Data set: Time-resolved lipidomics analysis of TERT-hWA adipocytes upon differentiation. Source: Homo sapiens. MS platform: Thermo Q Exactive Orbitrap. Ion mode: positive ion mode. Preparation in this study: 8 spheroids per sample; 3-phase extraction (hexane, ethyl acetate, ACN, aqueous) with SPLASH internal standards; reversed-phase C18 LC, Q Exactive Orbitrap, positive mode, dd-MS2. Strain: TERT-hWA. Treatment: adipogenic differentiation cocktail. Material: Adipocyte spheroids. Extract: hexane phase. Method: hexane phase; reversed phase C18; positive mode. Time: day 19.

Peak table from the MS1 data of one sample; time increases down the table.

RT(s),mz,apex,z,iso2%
1958,635.3786,1.3e5,-,-
1958,345.8979,1.3e5,-,-
1958,474.9404,1.2e5,-,-
1958,1111.2924,1.2e5,2,-
1958,261.1312,9.8e4,-,-
1958,549.8608,9.3e4,-,-
1958,287.1471,9.1e4,-,-
1958,556.9443,9.1e4,-,-
1958,406.9530,8.2e4,-,-
1958,952.8185,8.2e4,-,-
1958,759.8527,7.9e4,-,-
1958,542.9283,7.7e4,-,-
1958,861.8357,7.2e4,-,-
1958,334.2227,5.8e4,-,-
1958,271.1894,5.7e4,-,-
1958,746.8897,5.6e4,-,-
1961,718.8382,2.8e5,-,-
1961,744.8450,2.6e5,-,-
1961,351.0996,2.5e5,1,-
1961,572.8470,2.4e5,-,-
1961,786.8260,2.3e5,-,-
1961,880.8202,2.3e5,2,-
1961,846.8262,2.2e5,-,-
1961,640.8344,2.1e5,-,-
1961,812.8325,2.0e5,-,-
1961,778.8391,2.0e5,-,-
1961,854.8132,1.9e5,1,-
1961,710.8510,1.8e5,-,-
1961,346.0097,1.7e5,-,-
1961,708.8209,1.7e5,-,-
1961,948.8086,1.6e5,2,-
1961,922.8012,1.5e5,-,-
1961,776.8072,1.4e5,-,-
1961,264.9286,1.4e5,-,-
1961,844.7937,1.4e5,-,-
1961,990.7891,1.3e5,-,-
1961,773.8283,1.3e5,-,-
1961,255.9782,1.2e5,-,-
1961,1050.7899,1.1e5,-,-
1961,807.8224,1.1e5,1,-
1961,912.7807,1.1e5,-,-
1961,1058.7762,1.0e5,-,-
1961,943.7969,1.0e5,-,-
1961,739.8354,1.0e5,-,-
1961,358.2509,9.9e4,-,-
1961,841.8149,8.7e4,-,-
1961,459.9410,7.7e4,-,-
1961,909.8016,7.3e4,-,-
1961,391.9536,7.2e4,-,-
1961,980.7670,7.1e4,-,-
1961,977.7891,6.9e4,-,-
1961,1126.7633,6.1e4,-,-
1964,271.0332,2.1e5,1,-
1964,283.2132,8.5e4,-,-
1964,269.1977,6.2e4,-,-
1964,459.2683,5.6e4,-,-
1964,415.2422,5.4e4,-,-
1964,252.1445,5.1e4,-,-
1964,315.0845,5.1e4,-,-
1964,393.2286,4.5e4,-,-
1966,285.0489,3.2e4,-,-
1966,299.2587,2.3e4,-,-
1969,782.8088,3.5e4,-,-
1969,252.1601,3.4e4,-,-
1969,918.7845,3.2e4,-,-
1969,850.7970,3.0e4,-,-
1969,359.0077,2.7e4,-,-
1969,986.7726,2.2e4,-,-
1972,442.8707,9.7e4,-,-
1972,510.8583,8.3e4,-,-
1972,355.0122,7.8e4,-,-
1972,578.8459,6.9e4,-,-
1972,646.8332,6.1e4,-,-
1972,714.8209,4.7e4,-,-
1972,357.0089,4.1e4,-,-
1972,444.8659,3.9e4,-,-
1972,376.8783,3.3e4,-,-
1972,512.8537,2.9e4,-,-
1972,580.8409,2.4e4,-,-
1972,613.8848,2.0e4,-,-
1972,478.9054,2.0e4,-,-
1972,724.7956,1.8e4,-,-
1972,681.8719,1.8e4,-,-
1974,306.8953,9.0e4,-,-
1974,374.8829,7.0e4,-,-
1974,308.8909,3.6e4,-,-
1974,355.2872,2.5e4,-,-
1974,409.9217,2.5e4,-,-
1974,648.8287,2.0e4,-,-
1974,410.9172,1.9e4,-,-
1974,832.8228,1.8e4,-,-
1974,439.8735,1.7e4,-,-
1974,546.8937,1.5e4,-,-
1974,720.7775,1.3e4,-,-
1974,766.7797,1.2e4,-,-
1974,326.9685,1.1e4,-,-
1974,505.8627,1.0e4,-,-
1977,508.8588,3.1e4,-,-
1977,696.8470,2.9e4,-,-
1977,516.8153,2.5e4,-,-
